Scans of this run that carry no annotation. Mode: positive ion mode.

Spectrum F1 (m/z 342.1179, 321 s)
[212.105: 5, 268.096: 100, 269.102: 20, 298.077: 3, 305.081: 7, 314.090: 17, 316.087: 7, 319.103: 9, 326.045: 4, 328.102: 23, 329.037: 4, 329.107: 4, 333.112: 13, 334.092: 6, 340.132: 8, 342.116: 42]

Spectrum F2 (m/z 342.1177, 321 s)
[212.108: 3, 268.097: 100, 269.101: 17, 270.102: 3, 287.118: 3, 298.074: 5, 305.088: 3, 313.133: 4, 314.087: 24, 315.121: 3, 316.088: 6, 318.098: 4, 319.100: 14, 325.122: 4, 328.101: 27, 329.100: 3, 333.112: 23, 334.099: 11, 335.107: 5, 339.129: 5, 340.129: 10, 342.117: 45]

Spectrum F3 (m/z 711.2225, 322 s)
[336.120: 16, 337.123: 4, 388.070: 4, 398.092: 69, 399.095: 14, 416.102: 100, 417.105: 25, 418.111: 4]

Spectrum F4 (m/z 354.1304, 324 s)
[212.107: 6, 240.071: 4, 258.082: 5, 268.098: 100, 269.102: 16, 276.093: 6, 280.064: 7, 286.109: 5, 294.102: 5, 298.076: 10, 299.078: 3, 305.084: 5, 314.086: 26, 316.086: 17, 317.087: 3, 319.098: 8, 328.102: 27, 333.113: 5, 334.097: 22, 335.103: 4, 342.069: 3, 342.118: 18]

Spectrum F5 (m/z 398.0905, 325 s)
[241.072: 8, 258.083: 16, 268.097: 19, 269.100: 10, 276.096: 25, 280.066: 38, 294.105: 13, 298.075: 37, 310.085: 9, 316.088: 59, 328.083: 24, 334.098: 100, 335.096: 12, 336.120: 64, 337.122: 11, 344.078: 8, 346.098: 21, 352.107: 9, 370.055: 9, 378.085: 11, 388.066: 9, 398.093: 39]

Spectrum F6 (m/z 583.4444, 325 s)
[270.317: 100, 271.320: 23, 336.121: 10]

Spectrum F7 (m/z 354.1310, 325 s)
[212.109: 6, 240.074: 4, 241.109: 4, 258.079: 5, 268.098: 100, 269.103: 20, 276.091: 5, 280.066: 7, 286.111: 6, 298.075: 14, 305.084: 6, 314.087: 21, 315.090: 5, 316.087: 14, 319.101: 8, 320.104: 4, 324.055: 4, 328.103: 30, 333.111: 11, 334.096: 21, 342.068: 7, 342.119: 24]

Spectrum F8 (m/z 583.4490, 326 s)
[82.948: 3, 200.083: 3, 270.316: 100, 271.319: 17, 336.118: 21, 338.141: 3, 348.411: 3, 372.903: 3, 456.303: 4]

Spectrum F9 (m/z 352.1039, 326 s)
[212.112: 5, 213.115: 6, 240.071: 5, 268.097: 100, 269.098: 21, 270.888: 5, 276.095: 11, 280.061: 8, 286.102: 5, 294.100: 7, 298.076: 6, 299.082: 6, 305.081: 10, 314.088: 13, 316.091: 7, 319.099: 12, 328.107: 30, 329.103: 6, 333.115: 9, 334.097: 12, 335.083: 5, 342.118: 15]

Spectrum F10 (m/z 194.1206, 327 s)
[93.020: 20, 95.090: 11, 98.997: 6, 102.017: 8, 105.072: 21, 107.050: 100, 112.954: 6, 117.033: 9, 121.077: 7, 125.936: 9, 131.952: 6, 135.044: 92, 136.051: 10, 141.103: 6, 148.113: 8, 164.985: 7, 167.070: 8, 168.080: 8, 168.946: 10, 179.084: 9, 184.109: 13, 185.114: 6]

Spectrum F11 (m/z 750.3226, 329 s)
[90.976: 6, 128.953: 4, 226.954: 4, 268.966: 4, 271.100: 4, 287.161: 4, 294.153: 4, 298.994: 4, 318.924: 5, 336.121: 100, 337.124: 20, 338.123: 9, 339.296: 4, 404.855: 5, 408.873: 8, 420.830: 4, 437.188: 18, 438.194: 14, 480.801: 4, 511.202: 4, 596.815: 4, 631.005: 4]

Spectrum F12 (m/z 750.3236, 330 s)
[336.120: 100, 337.127: 15, 437.193: 15, 438.206: 5]

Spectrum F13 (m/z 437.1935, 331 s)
[80.949: 7, 128.954: 10, 132.983: 9, 165.016: 7, 188.922: 8, 235.000: 9, 253.145: 8, 272.023: 11, 277.042: 8, 279.920: 9, 280.073: 9, 300.950: 9, 317.099: 10, 329.088: 8, 333.088: 8, 336.111: 8, 339.198: 9, 378.866: 8, 398.087: 15, 412.975: 9, 435.310: 7, 437.188: 100]

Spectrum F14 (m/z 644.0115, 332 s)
[82.944: 10, 118.993: 12, 254.121: 13, 263.001: 8, 282.853: 11, 334.115: 14, 336.126: 100, 372.891: 15, 374.929: 9, 379.918: 8, 390.216: 11, 397.950: 10, 437.192: 18, 442.822: 9, 452.999: 9, 505.982: 10, 516.969: 8, 546.922: 10, 558.843: 8, 575.047: 11, 585.014: 8, 632.733: 9]

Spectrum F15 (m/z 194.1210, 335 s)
[95.049: 4, 98.060: 12, 107.049: 63, 108.053: 4, 112.022: 3, 118.910: 5, 121.031: 5, 128.055: 4, 131.002: 6, 135.044: 100, 135.119: 6, 136.048: 9, 138.067: 8, 139.037: 5, 149.113: 5, 157.020: 4, 191.980: 7, 194.117: 11]

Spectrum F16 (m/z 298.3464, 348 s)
[98.061: 4, 102.972: 4, 125.059: 5, 136.048: 4, 158.927: 4, 186.223: 43, 187.224: 10, 194.951: 5, 207.032: 5, 225.108: 4, 249.006: 3, 250.950: 6, 266.915: 4, 267.068: 6, 268.093: 7, 277.094: 3, 280.300: 4, 281.125: 4, 289.135: 4, 298.350: 100]

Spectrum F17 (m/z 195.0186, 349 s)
[81.071: 5, 91.055: 5, 100.076: 7, 107.048: 22, 108.051: 5, 112.992: 5, 124.991: 7, 134.940: 5, 135.006: 6, 135.045: 100, 136.048: 17, 149.011: 5, 154.080: 5, 165.071: 5, 170.959: 7, 193.119: 5]

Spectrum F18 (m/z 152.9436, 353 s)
[79.051: 63, 100.032: 86, 110.071: 100]

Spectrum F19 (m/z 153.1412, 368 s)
[79.059: 9, 96.082: 10, 112.052: 5, 127.084: 16, 137.042: 8, 153.139: 100]

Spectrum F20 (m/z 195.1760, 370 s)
[83.050: 6, 98.062: 8, 107.047: 25, 109.063: 8, 135.044: 100, 135.067: 7, 135.093: 7, 136.047: 9, 137.047: 5, 139.113: 19, 154.070: 6, 174.981: 6]

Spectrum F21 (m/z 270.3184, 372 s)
[102.126: 9, 113.086: 10, 158.108: 7, 166.051: 9, 169.076: 8, 173.017: 12, 184.209: 7, 186.221: 34, 212.109: 5, 217.055: 10, 268.102: 17, 270.315: 100]

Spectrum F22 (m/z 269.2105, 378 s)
[81.069: 42, 85.096: 57, 123.120: 52, 133.065: 45, 186.222: 100, 187.227: 51, 212.112: 53, 213.135: 40, 247.098: 48, 253.091: 28]

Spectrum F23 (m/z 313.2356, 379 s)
[85.961: 7, 97.063: 8, 102.091: 9, 111.080: 7, 119.082: 9, 151.114: 7, 184.110: 7, 184.884: 7, 186.224: 6, 212.107: 17, 240.907: 6, 247.118: 7, 255.132: 5, 267.908: 4, 268.098: 100, 269.105: 6, 313.239: 47]

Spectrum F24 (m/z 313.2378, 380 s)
[85.105: 10, 93.071: 5, 131.088: 9, 171.098: 8, 184.884: 7, 191.113: 8, 212.106: 6, 268.099: 100, 269.096: 6, 287.104: 6, 293.110: 6, 311.161: 8]

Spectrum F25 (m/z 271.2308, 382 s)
[83.086: 36, 114.132: 40, 121.110: 32, 157.967: 22, 175.138: 49, 186.225: 100, 187.231: 48, 211.152: 34, 225.112: 42, 232.112: 39]

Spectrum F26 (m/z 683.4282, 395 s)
[128.952: 13, 162.059: 11, 184.895: 11, 223.068: 19, 226.950: 11, 242.842: 9, 264.853: 11, 300.818: 9, 313.912: 10, 332.972: 9, 345.233: 17, 359.021: 8, 362.857: 14, 363.843: 10, 381.155: 12, 411.088: 9, 412.855: 8, 437.208: 13, 452.160: 9, 540.323: 8, 595.031: 16, 683.435: 100]

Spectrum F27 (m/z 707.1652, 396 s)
[90.979: 7, 158.961: 7, 200.953: 21, 216.932: 7, 224.061: 9, 226.947: 8, 232.909: 7, 256.275: 8, 295.300: 9, 308.840: 7, 317.095: 7, 329.146: 8, 352.789: 8, 360.249: 8, 368.884: 13, 377.058: 7, 393.184: 8, 423.229: 9, 437.213: 7, 456.760: 7, 619.752: 7, 707.168: 100]

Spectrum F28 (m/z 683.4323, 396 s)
[80.948: 5, 158.964: 4, 184.890: 5, 200.956: 6, 203.099: 4, 247.088: 6, 265.214: 5, 266.983: 5, 294.871: 6, 296.871: 7, 299.059: 5, 317.098: 6, 345.239: 4, 346.863: 7, 355.075: 4, 439.246: 6, 517.087: 5, 518.001: 5, 585.327: 6, 679.454: 11, 680.449: 5, 683.433: 100]

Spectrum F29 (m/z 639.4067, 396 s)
[84.062: 10, 141.055: 14, 158.967: 12, 161.148: 6, 173.071: 9, 204.054: 11, 226.877: 7, 226.950: 32, 232.908: 8, 252.878: 8, 263.129: 8, 286.808: 10, 301.138: 15, 301.171: 18, 310.836: 10, 330.769: 8, 391.206: 7, 456.813: 9, 460.653: 7, 506.671: 12, 637.448: 8, 639.407: 100]

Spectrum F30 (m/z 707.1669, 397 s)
[200.949: 13, 207.085: 10, 224.890: 13, 226.950: 11, 227.946: 6, 264.862: 6, 298.962: 12, 300.075: 6, 346.791: 6, 357.210: 9, 362.014: 6, 365.190: 8, 369.140: 6, 369.184: 8, 382.341: 13, 431.916: 6, 437.196: 9, 514.834: 7, 638.316: 6, 668.946: 7, 705.461: 6, 707.171: 100]

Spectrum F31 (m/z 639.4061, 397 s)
[87.042: 8, 108.990: 7, 121.992: 8, 158.965: 6, 161.087: 7, 182.896: 7, 184.893: 12, 200.951: 6, 216.098: 7, 285.009: 6, 296.865: 6, 301.215: 7, 318.233: 7, 351.193: 8, 370.973: 9, 389.844: 6, 443.059: 7, 462.882: 6, 562.418: 6, 605.139: 6, 636.149: 8, 639.410: 100]

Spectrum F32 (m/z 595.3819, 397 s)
[90.977: 7, 158.968: 9, 161.095: 7, 169.094: 10, 184.889: 8, 200.954: 7, 206.924: 8, 252.875: 14, 254.903: 10, 311.300: 5, 312.318: 8, 320.865: 9, 322.876: 7, 336.927: 5, 346.778: 8, 349.790: 6, 469.228: 6, 580.173: 9, 590.519: 8, 592.427: 6, 592.556: 9, 595.381: 100]

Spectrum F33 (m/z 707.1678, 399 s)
[83.064: 5, 90.976: 9, 158.965: 7, 167.072: 5, 192.926: 4, 200.959: 13, 226.952: 6, 242.950: 6, 294.870: 6, 295.147: 5, 299.072: 7, 300.057: 5, 303.018: 5, 344.832: 7, 346.789: 6, 356.072: 5, 367.222: 6, 436.908: 7, 444.178: 9, 467.220: 6, 637.322: 6, 707.171: 100]

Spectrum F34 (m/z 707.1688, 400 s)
[112.011: 4, 119.018: 3, 158.965: 3, 184.898: 4, 200.952: 13, 226.952: 3, 232.917: 4, 236.051: 4, 243.103: 4, 283.023: 4, 302.917: 5, 339.195: 4, 346.784: 3, 352.918: 3, 370.952: 3, 432.083: 3, 485.119: 3, 485.218: 5, 489.759: 3, 507.224: 3, 636.500: 4, 707.172: 100]

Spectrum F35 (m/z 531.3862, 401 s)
[80.947: 9, 121.064: 7, 158.962: 9, 184.890: 9, 189.016: 8, 191.102: 9, 200.951: 11, 207.962: 7, 226.947: 8, 229.162: 10, 283.271: 8, 329.168: 6, 336.117: 5, 427.152: 5, 474.345: 6, 489.118: 6, 531.384: 100]

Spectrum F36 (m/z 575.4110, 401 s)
[88.078: 7, 128.954: 12, 140.067: 5, 146.115: 7, 158.966: 7, 176.140: 7, 200.942: 6, 231.104: 6, 236.166: 4, 238.855: 4, 263.157: 6, 264.936: 5, 277.147: 4, 279.126: 5, 320.173: 5, 344.804: 7, 346.930: 5, 379.258: 7, 403.133: 4, 409.216: 6, 527.212: 6, 575.413: 100]

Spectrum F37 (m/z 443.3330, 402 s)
[128.955: 17, 167.054: 7, 377.306: 8, 401.234: 7, 428.309: 7, 428.431: 7, 440.433: 5, 441.329: 5, 443.333: 100]

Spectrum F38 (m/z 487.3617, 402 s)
[80.947: 22, 88.077: 12, 90.979: 9, 105.072: 7, 106.964: 10, 158.963: 13, 184.886: 8, 200.196: 8, 226.948: 5, 228.234: 22, 229.235: 15, 252.874: 8, 255.236: 5, 283.282: 8, 284.812: 16, 303.875: 6, 315.123: 5, 383.228: 7, 484.466: 7, 485.379: 7, 485.487: 10, 487.363: 100]

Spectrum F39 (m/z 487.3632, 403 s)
[83.064: 11, 83.116: 7, 89.057: 8, 119.085: 7, 120.986: 6, 158.966: 14, 184.902: 6, 200.927: 8, 226.957: 13, 227.201: 5, 229.234: 8, 240.910: 5, 244.223: 6, 246.236: 7, 284.272: 4, 284.820: 5, 395.208: 7, 429.305: 6, 484.399: 8, 484.450: 6, 485.307: 6, 487.360: 100]

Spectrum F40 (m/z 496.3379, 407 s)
[90.977: 42, 128.953: 9, 135.081: 8, 158.964: 100, 176.976: 7, 181.123: 6, 184.890: 7, 196.103: 6, 212.237: 7, 224.934: 4, 226.883: 6, 226.953: 76, 227.877: 5, 227.954: 6, 242.849: 6, 272.965: 7, 290.919: 5, 294.864: 5, 294.888: 10, 310.836: 10, 355.226: 7, 494.212: 7]

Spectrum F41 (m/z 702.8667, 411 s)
[90.976: 16, 158.964: 20, 160.970: 5, 162.940: 4, 179.147: 5, 200.948: 6, 212.937: 6, 226.953: 100, 227.954: 4, 231.118: 4, 254.981: 4, 264.878: 4, 296.993: 5, 327.162: 4, 362.926: 9, 415.239: 4, 427.176: 5, 448.263: 4, 637.170: 4, 671.448: 4, 672.526: 5, 700.369: 4]

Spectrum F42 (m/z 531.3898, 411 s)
[90.976: 16, 95.085: 5, 158.962: 11, 174.152: 7, 200.950: 18, 256.267: 5, 271.148: 6, 278.911: 6, 283.269: 5, 297.966: 5, 302.864: 6, 327.237: 5, 361.940: 7, 469.343: 5, 480.474: 4, 529.334: 4, 529.383: 9, 531.387: 100]

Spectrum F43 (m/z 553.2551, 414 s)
[90.973: 4, 128.957: 4, 139.098: 4, 184.888: 3, 200.953: 3, 210.054: 5, 226.950: 3, 242.096: 3, 307.164: 3, 311.146: 3, 387.244: 3, 387.762: 4, 418.987: 4, 419.186: 6, 420.198: 5, 423.288: 4, 485.330: 4, 550.629: 20, 551.335: 6, 551.461: 3, 551.627: 6, 553.256: 100]

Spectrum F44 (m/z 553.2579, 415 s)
[90.976: 22, 118.107: 8, 137.002: 8, 148.944: 8, 149.046: 8, 179.071: 7, 227.222: 9, 230.931: 9, 237.240: 8, 256.959: 8, 289.180: 8, 294.179: 7, 299.060: 9, 302.918: 9, 315.071: 8, 419.181: 22, 420.185: 7, 538.539: 8, 550.632: 25, 551.364: 9, 551.634: 23, 553.255: 100]

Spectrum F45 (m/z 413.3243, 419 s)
[97.102: 12, 104.991: 9, 119.084: 18, 125.062: 14, 169.041: 11, 243.097: 7, 243.937: 11, 278.063: 8, 337.163: 5, 379.009: 8, 413.323: 100]

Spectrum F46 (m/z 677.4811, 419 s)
[143.086: 5, 200.951: 100, 202.960: 4, 226.954: 5, 227.952: 4, 232.923: 5, 266.961: 4, 283.052: 3, 307.114: 3, 311.944: 4, 321.224: 3, 322.140: 4, 335.247: 3, 336.834: 4, 336.927: 32, 404.919: 7, 522.764: 4, 610.405: 3, 674.449: 6, 675.413: 6, 675.480: 4, 677.482: 51]

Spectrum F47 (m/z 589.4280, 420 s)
[82.945: 5, 90.974: 4, 158.964: 9, 183.023: 5, 184.893: 8, 252.874: 4, 253.873: 6, 264.256: 4, 266.190: 5, 319.204: 5, 320.864: 6, 325.083: 5, 336.325: 5, 339.149: 5, 347.788: 4, 385.119: 4, 391.017: 4, 399.252: 7, 405.334: 4, 458.312: 5, 587.540: 12, 589.427: 100]

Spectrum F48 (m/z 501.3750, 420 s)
[90.976: 54, 153.053: 3, 158.965: 36, 159.968: 3, 184.889: 7, 185.886: 3, 195.070: 4, 200.955: 3, 226.952: 35, 227.953: 3, 229.002: 2, 240.974: 3, 252.875: 7, 294.115: 3, 408.213: 3, 435.243: 3, 437.194: 3, 437.222: 3, 462.110: 3, 481.694: 3, 499.353: 2, 501.378: 100]

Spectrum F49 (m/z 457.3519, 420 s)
[81.071: 6, 140.068: 6, 140.958: 5, 184.891: 34, 185.192: 5, 186.892: 3, 188.950: 6, 212.247: 6, 250.878: 5, 253.873: 8, 265.153: 4, 272.991: 4, 312.251: 5, 322.150: 5, 392.289: 5, 420.144: 4, 437.222: 4, 438.208: 4, 454.241: 5, 455.278: 10, 455.340: 7, 457.348: 100]

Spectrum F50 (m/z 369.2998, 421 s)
[83.085: 11, 123.043: 6, 184.897: 16, 225.222: 10, 226.947: 9, 267.001: 8, 267.161: 12, 283.260: 6, 297.156: 10, 299.069: 8, 300.047: 8, 309.163: 9, 343.237: 9, 367.191: 9, 369.297: 100]

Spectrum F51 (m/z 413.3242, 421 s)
[119.081: 13, 140.972: 11, 184.896: 6, 231.132: 5, 253.103: 7, 371.157: 5, 413.323: 100]

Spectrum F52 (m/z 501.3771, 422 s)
[80.950: 5, 90.977: 69, 91.981: 3, 128.961: 5, 158.964: 69, 182.898: 6, 184.891: 17, 197.076: 3, 226.952: 47, 252.877: 9, 340.885: 4, 391.230: 3, 435.236: 34, 436.241: 9, 437.235: 8, 453.236: 9, 454.236: 3, 455.242: 4, 496.218: 3, 498.397: 3, 499.293: 4, 501.373: 100]

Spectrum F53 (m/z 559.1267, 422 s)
[80.947: 4, 90.978: 5, 128.956: 6, 149.018: 3, 150.044: 4, 158.961: 7, 184.885: 5, 216.919: 5, 283.054: 4, 283.262: 3, 286.005: 3, 287.006: 4, 288.917: 3, 358.140: 3, 380.818: 3, 445.144: 4, 453.256: 5, 523.779: 3, 531.925: 4, 548.757: 3, 556.468: 3, 559.126: 100]

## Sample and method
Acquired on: maXis
Run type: pooled QC
Method: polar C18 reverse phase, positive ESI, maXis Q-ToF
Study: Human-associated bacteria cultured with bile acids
